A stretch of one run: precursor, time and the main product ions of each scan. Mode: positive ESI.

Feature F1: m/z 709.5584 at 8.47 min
ProductMz:
115.092; 119.856; 133.106; 141.006; 184.069; 185.075; 246.898; 284.238; 293.022; 303.374; 317.215; 349.211; 350.206; 352.218; 353.073; 353.266; 354.267; 368.236; 379.284; 379.354; 380.287; 380.330; 381.284; 385.172; 407.161; 476.272; 566.920; 658.423
INTENSITY:
5; 5; 5; 5; 12; 4; 6; 4; 5; 4; 5; 14; 4; 4; 5; 100; 31; 5; 73; 6; 20; 5; 9; 4; 5; 5; 5; 5

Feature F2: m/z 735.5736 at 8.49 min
ProductMz:
80.950; 137.134; 168.061; 176.062; 184.074; 185.081; 198.053; 261.224; 273.161; 313.273; 349.210; 349.262; 373.212; 377.322; 378.263; 378.329; 379.282; 380.293; 383.150; 407.077; 433.336; 465.338; 483.382; 561.745; 577.213; 591.538; 620.357; 680.502
INTENSITY:
7; 6; 5; 7; 100; 9; 8; 5; 6; 6; 12; 6; 6; 6; 5; 6; 56; 11; 5; 5; 7; 5; 6; 5; 6; 7; 6; 6

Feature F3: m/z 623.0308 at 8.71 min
ProductMz:
62.048; 131.975; 149.085; 163.009; 193.195; 231.064; 246.919; 264.268; 274.936; 282.270; 290.932; 308.858; 311.298; 317.253; 349.956; 351.963; 393.967; 415.971; 477.986; 478.042; 482.455; 539.726; 540.009; 558.020; 562.950; 591.126; 620.485; 623.026
INTENSITY:
25; 21; 22; 21; 21; 25; 19; 53; 21; 22; 20; 21; 22; 19; 19; 23; 26; 21; 25; 26; 21; 20; 100; 20; 20; 24; 21; 45

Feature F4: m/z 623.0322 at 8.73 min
ProductMz:
124.121; 125.989; 139.042; 204.980; 233.011; 264.268; 271.164; 282.269; 283.280; 295.227; 309.089; 331.954; 340.289; 353.964; 391.990; 415.972; 416.957; 456.057; 475.988; 477.992; 478.069; 497.029; 540.005; 541.066; 558.014; 620.421; 621.372; 623.033
INTENSITY:
50; 49; 41; 47; 44; 95; 50; 47; 51; 47; 53; 47; 53; 49; 44; 66; 47; 54; 45; 99; 43; 48; 84; 55; 46; 44; 54; 100

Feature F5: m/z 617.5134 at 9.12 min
ProductMz:
134.092; 145.100; 184.032; 194.996; 221.254; 242.278; 250.125; 256.978; 264.269; 282.144; 286.939; 311.004; 333.205; 333.264; 339.241; 349.968; 355.205; 356.189; 407.273; 411.375; 476.012; 494.007; 540.003; 573.342; 581.457; 614.453; 615.577; 617.510
INTENSITY:
44; 42; 41; 33; 43; 28; 35; 35; 35; 35; 30; 30; 33; 34; 28; 41; 30; 31; 34; 28; 35; 32; 33; 36; 30; 33; 100; 86

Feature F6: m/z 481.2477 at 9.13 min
ProductMz:
116.052; 134.085; 167.016; 168.084; 168.995; 177.019; 183.103; 185.892; 193.052; 194.965; 209.030; 223.064; 230.012; 240.012; 240.922; 316.164; 326.282; 329.973; 331.289; 346.304; 393.267; 398.972; 406.207; 425.171; 427.315; 453.248; 478.800; 481.245
INTENSITY:
13; 13; 13; 12; 10; 12; 12; 8; 10; 19; 11; 11; 11; 13; 11; 12; 9; 13; 10; 13; 13; 10; 11; 10; 9; 9; 14; 100

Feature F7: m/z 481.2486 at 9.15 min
ProductMz:
97.068; 111.049; 129.100; 135.083; 147.092; 156.006; 156.998; 170.066; 184.075; 225.921; 285.150; 309.250; 322.355; 326.276; 361.357; 385.352; 391.338; 422.203; 425.190; 426.184; 427.190; 459.026; 464.194; 465.077; 478.483; 479.340; 479.531; 481.250
INTENSITY:
14; 13; 10; 14; 11; 14; 14; 11; 13; 9; 11; 15; 12; 12; 11; 15; 10; 10; 44; 9; 12; 10; 10; 10; 11; 10; 9; 100

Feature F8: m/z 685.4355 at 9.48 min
ProductMz:
88.053; 127.147; 133.085; 167.067; 170.095; 175.134; 184.071; 203.092; 233.167; 242.281; 261.170; 264.259; 282.034; 288.200; 327.807; 389.245; 397.290; 418.262; 536.859; 561.345; 591.538; 598.890; 604.542; 607.404; 659.357; 663.447; 665.440; 685.439
INTENSITY:
10; 12; 8; 9; 9; 12; 9; 14; 11; 8; 9; 9; 11; 10; 12; 9; 11; 11; 10; 10; 11; 10; 11; 10; 9; 12; 9; 100

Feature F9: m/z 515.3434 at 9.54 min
ProductMz:
82.075; 134.827; 165.115; 189.136; 190.900; 215.045; 253.105; 256.268; 257.262; 258.101; 283.250; 291.079; 292.087; 299.843; 333.899; 347.140; 348.142; 350.110; 387.212; 387.259; 388.229; 403.205; 404.206; 405.226; 425.341; 459.267; 462.670; 512.514
INTENSITY:
14; 17; 14; 10; 12; 16; 15; 15; 12; 14; 11; 48; 11; 12; 18; 100; 20; 9; 10; 10; 14; 51; 52; 11; 12; 29; 11; 21

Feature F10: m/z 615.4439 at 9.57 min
ProductMz:
87.048; 101.070; 134.094; 149.097; 175.135; 203.052; 229.222; 245.235; 256.124; 268.271; 270.241; 272.222; 288.010; 294.036; 305.003; 313.276; 337.263; 341.294; 409.921; 481.391; 515.329; 531.341; 554.334; 575.023; 612.558; 613.430; 613.661; 615.444
INTENSITY:
11; 15; 17; 11; 15; 12; 16; 15; 11; 13; 12; 9; 10; 11; 12; 11; 11; 9; 12; 10; 10; 12; 13; 13; 10; 9; 9; 100

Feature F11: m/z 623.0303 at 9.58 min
ProductMz:
121.062; 121.086; 138.838; 177.098; 187.062; 203.123; 237.169; 252.269; 264.271; 269.934; 373.269; 379.315; 393.969; 415.967; 457.987; 475.992; 477.980; 494.012; 540.010; 540.075; 558.020; 574.341; 602.651; 604.591; 619.504; 620.375; 621.425; 623.031
INTENSITY:
18; 23; 19; 23; 21; 24; 20; 18; 61; 19; 19; 19; 26; 18; 19; 53; 28; 21; 100; 19; 40; 19; 21; 19; 18; 26; 18; 37

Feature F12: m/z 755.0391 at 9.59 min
ProductMz:
115.071; 117.095; 146.993; 175.136; 184.074; 186.125; 215.144; 233.172; 273.181; 284.117; 291.216; 302.208; 308.244; 324.249; 331.234; 337.271; 354.287; 360.748; 369.270; 408.300; 451.381; 593.550; 640.948; 680.461; 736.465; 737.514; 752.506; 753.521
INTENSITY:
9; 10; 10; 14; 100; 19; 9; 14; 10; 12; 9; 13; 9; 9; 10; 11; 9; 10; 9; 9; 9; 9; 9; 9; 10; 9; 13; 11

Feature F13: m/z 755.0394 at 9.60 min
ProductMz:
117.089; 117.110; 118.097; 157.104; 162.928; 175.136; 184.074; 185.080; 186.130; 196.994; 201.122; 204.153; 215.145; 233.174; 234.194; 242.286; 243.285; 244.163; 261.166; 291.223; 322.220; 336.322; 467.351; 500.319; 611.502; 661.620; 684.944; 695.514
INTENSITY:
48; 12; 13; 11; 10; 14; 100; 13; 17; 10; 11; 12; 29; 30; 12; 12; 11; 20; 12; 17; 10; 11; 12; 11; 11; 12; 12; 12

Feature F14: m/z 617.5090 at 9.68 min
ProductMz:
145.100; 157.140; 167.072; 188.061; 232.012; 245.902; 246.923; 260.168; 272.104; 284.178; 285.056; 287.950; 288.199; 310.990; 313.280; 331.947; 354.153; 371.241; 446.229; 456.011; 460.241; 471.369; 476.000; 486.828; 490.297; 540.014; 573.340; 615.581
INTENSITY:
38; 40; 44; 55; 40; 45; 43; 57; 39; 39; 46; 43; 39; 47; 38; 39; 40; 49; 42; 38; 42; 43; 77; 40; 63; 51; 40; 100

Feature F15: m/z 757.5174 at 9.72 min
ProductMz:
97.067; 115.075; 117.091; 144.012; 175.129; 177.127; 184.074; 184.121; 185.076; 200.120; 207.143; 235.165; 243.154; 244.085; 244.164; 264.182; 264.259; 274.187; 331.231; 422.166; 523.389; 572.495; 589.567; 599.484; 613.566; 619.432; 661.617; 755.468
INTENSITY:
4; 5; 5; 5; 4; 6; 100; 4; 5; 5; 5; 4; 4; 7; 6; 5; 6; 4; 5; 4; 4; 4; 5; 4; 5; 4; 9; 4

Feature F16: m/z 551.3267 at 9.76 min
ProductMz:
87.047; 105.067; 115.966; 132.103; 135.113; 169.046; 184.893; 225.168; 250.250; 251.262; 252.271; 261.166; 264.269; 265.276; 266.273; 267.832; 279.283; 280.264; 282.281; 283.285; 296.297; 320.328; 324.285; 354.330; 534.402; 535.330; 543.173; 551.322
INTENSITY:
11; 11; 10; 11; 9; 9; 9; 10; 14; 9; 10; 9; 52; 28; 9; 13; 8; 9; 17; 10; 9; 9; 9; 10; 9; 10; 9; 100

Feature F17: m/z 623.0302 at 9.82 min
ProductMz:
117.099; 221.145; 236.239; 252.270; 263.145; 264.268; 265.268; 281.213; 282.277; 285.949; 331.951; 340.986; 342.283; 351.963; 361.387; 367.256; 413.977; 434.967; 448.343; 468.340; 477.992; 478.978; 540.006; 541.010; 558.026; 621.374; 621.434; 623.031
INTENSITY:
24; 23; 25; 25; 27; 85; 36; 25; 26; 23; 31; 24; 25; 26; 25; 24; 27; 24; 29; 23; 56; 35; 100; 39; 34; 40; 36; 100

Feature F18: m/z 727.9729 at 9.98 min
ProductMz:
87.045; 117.093; 184.072; 185.082; 200.119; 203.128; 214.139; 229.145; 233.178; 259.172; 260.178; 261.172; 277.231; 280.161; 392.306; 399.238; 587.493; 588.499; 591.534; 627.541; 628.550; 685.439; 686.438; 687.436; 699.447; 724.555; 725.491; 727.970
INTENSITY:
52; 32; 100; 18; 34; 37; 28; 33; 34; 18; 19; 45; 20; 20; 18; 26; 27; 19; 54; 21; 20; 22; 30; 24; 20; 19; 33; 74

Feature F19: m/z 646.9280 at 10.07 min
ProductMz:
108.086; 115.075; 157.123; 161.099; 185.123; 200.122; 217.823; 252.267; 260.159; 264.268; 265.279; 282.281; 284.291; 313.212; 313.279; 373.188; 384.217; 407.305; 437.308; 558.540; 612.610; 613.336; 630.608; 632.633; 644.454; 644.521; 644.600; 646.924
INTENSITY:
14; 15; 37; 14; 18; 18; 15; 26; 14; 100; 23; 13; 26; 15; 14; 14; 15; 19; 15; 14; 16; 14; 21; 26; 17; 17; 14; 14

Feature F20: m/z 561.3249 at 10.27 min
ProductMz:
85.943; 114.056; 117.959; 185.156; 224.141; 242.863; 263.146; 278.225; 281.339; 282.281; 299.304; 309.323; 310.311; 310.351; 311.320; 327.331; 362.427; 433.320; 449.401; 485.400; 505.368; 515.324; 558.382; 559.381; 559.468; 559.515; 559.585; 561.326
INTENSITY:
11; 14; 14; 10; 11; 12; 12; 11; 11; 79; 11; 20; 100; 15; 10; 39; 15; 11; 11; 11; 10; 12; 12; 36; 19; 30; 12; 55

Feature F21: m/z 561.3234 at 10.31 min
ProductMz:
73.959; 114.028; 177.166; 182.855; 197.119; 205.148; 281.099; 281.295; 282.280; 283.280; 299.301; 307.112; 309.327; 310.310; 318.242; 327.336; 363.168; 367.294; 425.402; 457.296; 475.343; 503.427; 504.279; 515.326; 515.365; 559.380; 559.515; 561.325
INTENSITY:
10; 8; 7; 11; 7; 11; 9; 29; 100; 8; 30; 9; 20; 96; 7; 23; 18; 11; 7; 8; 8; 7; 8; 11; 8; 38; 35; 45

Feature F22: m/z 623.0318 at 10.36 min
ProductMz:
115.964; 171.097; 181.088; 206.972; 228.973; 242.284; 264.269; 282.276; 282.321; 288.213; 288.929; 349.965; 351.961; 353.966; 386.864; 393.970; 425.169; 435.984; 455.985; 457.201; 477.990; 478.987; 511.281; 522.648; 540.005; 558.071; 620.355; 623.036
INTENSITY:
20; 23; 22; 20; 24; 20; 60; 27; 20; 22; 23; 21; 24; 22; 20; 35; 20; 22; 67; 26; 36; 22; 24; 26; 82; 27; 50; 100

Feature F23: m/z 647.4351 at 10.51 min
ProductMz:
109.101; 121.104; 161.092; 175.154; 181.051; 199.129; 248.271; 249.221; 250.256; 252.271; 264.269; 265.159; 266.264; 266.858; 282.274; 291.215; 292.206; 313.192; 336.224; 368.378; 391.244; 393.259; 630.630; 643.539; 644.320; 644.512; 645.464; 647.438
INTENSITY:
15; 15; 14; 19; 13; 14; 15; 12; 13; 13; 100; 12; 14; 12; 23; 16; 20; 16; 15; 13; 15; 15; 18; 15; 17; 12; 13; 20

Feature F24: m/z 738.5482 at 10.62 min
ProductMz:
63.067; 117.946; 120.965; 135.116; 164.007; 170.936; 184.076; 185.076; 186.076; 204.136; 237.105; 240.244; 242.155; 255.156; 311.295; 470.309; 487.289; 576.522; 589.437; 599.495; 603.536; 613.007; 618.512; 661.442; 695.476; 735.445; 736.458; 738.548
INTENSITY:
8; 10; 9; 7; 15; 7; 21; 8; 11; 11; 10; 8; 8; 8; 8; 8; 8; 9; 8; 8; 8; 8; 7; 7; 11; 24; 9; 100

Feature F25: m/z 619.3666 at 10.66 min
ProductMz:
119.089; 124.004; 135.116; 229.984; 236.242; 248.978; 250.254; 252.266; 264.267; 289.954; 291.947; 351.968; 364.113; 371.980; 393.977; 406.431; 411.989; 455.987; 476.992; 477.982; 478.997; 531.327; 540.009; 540.095; 558.020; 617.403; 617.519; 619.365
INTENSITY:
26; 20; 21; 26; 20; 21; 20; 20; 53; 20; 24; 33; 25; 25; 28; 23; 24; 42; 24; 29; 21; 20; 76; 27; 24; 27; 36; 100

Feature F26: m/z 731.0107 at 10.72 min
ProductMz:
115.097; 157.125; 159.127; 177.120; 184.076; 206.140; 215.158; 232.199; 234.188; 235.155; 264.183; 316.200; 322.227; 367.375; 374.234; 412.255; 423.339; 429.286; 487.338; 589.521; 591.540; 617.494; 617.553; 632.282; 633.777; 649.451; 727.983; 728.478
INTENSITY:
18; 27; 17; 25; 100; 24; 19; 17; 24; 28; 22; 24; 19; 20; 22; 20; 16; 17; 17; 24; 30; 18; 20; 19; 26; 21; 23; 26

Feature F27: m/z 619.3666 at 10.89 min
ProductMz:
131.041; 236.239; 242.282; 263.197; 264.264; 265.278; 282.274; 306.822; 313.176; 378.194; 381.324; 385.371; 393.967; 430.250; 477.997; 530.036; 553.392; 553.511; 554.394; 558.015; 559.502; 586.583; 616.499; 616.557; 617.405; 617.502; 617.547; 619.367
INTENSITY:
16; 13; 14; 12; 14; 15; 16; 15; 29; 15; 15; 14; 12; 14; 18; 13; 58; 13; 32; 15; 26; 13; 33; 30; 13; 23; 19; 100

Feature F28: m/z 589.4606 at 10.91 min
ProductMz:
80.950; 155.197; 252.286; 264.269; 265.268; 284.264; 307.257; 310.309; 311.302; 313.202; 317.204; 333.238; 335.324; 337.351; 341.287; 345.209; 375.223; 431.248; 447.283; 505.338; 525.072; 544.419; 545.347; 569.236; 573.470; 586.579; 587.464; 587.547
INTENSITY:
7; 8; 10; 11; 7; 8; 7; 10; 12; 7; 6; 7; 6; 10; 7; 7; 6; 8; 6; 6; 6; 6; 7; 10; 8; 7; 8; 100

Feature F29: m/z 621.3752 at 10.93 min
ProductMz:
175.027; 236.242; 264.273; 265.269; 266.283; 282.281; 289.192; 289.987; 313.178; 324.271; 339.285; 351.959; 362.313; 393.965; 394.975; 406.223; 429.327; 477.981; 497.283; 540.005; 541.011; 553.377; 558.022; 573.364; 618.423; 618.587; 619.366; 619.424
INTENSITY:
28; 24; 69; 37; 25; 30; 25; 25; 42; 24; 29; 38; 23; 32; 26; 29; 24; 52; 24; 42; 37; 28; 32; 27; 26; 29; 100; 30

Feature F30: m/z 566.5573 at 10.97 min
ProductMz:
64.032; 95.084; 97.103; 110.060; 124.115; 224.263; 249.177; 252.270; 264.268; 265.271; 265.304; 266.275; 281.295; 282.279; 282.805; 283.277; 284.258; 298.677; 299.304; 300.290; 309.324; 310.311; 310.780; 311.314; 327.337; 328.332; 530.521; 564.528
INTENSITY:
6; 6; 7; 6; 6; 7; 7; 35; 100; 15; 7; 7; 12; 55; 8; 16; 7; 7; 29; 6; 19; 43; 6; 20; 18; 6; 8; 6

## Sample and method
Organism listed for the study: Homo sapiens
Acquired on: maXis
Preparation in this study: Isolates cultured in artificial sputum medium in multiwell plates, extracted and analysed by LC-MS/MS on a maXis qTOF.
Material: culture
Medium: artificial sputum medium
Dataset: CF Strains ASM Media
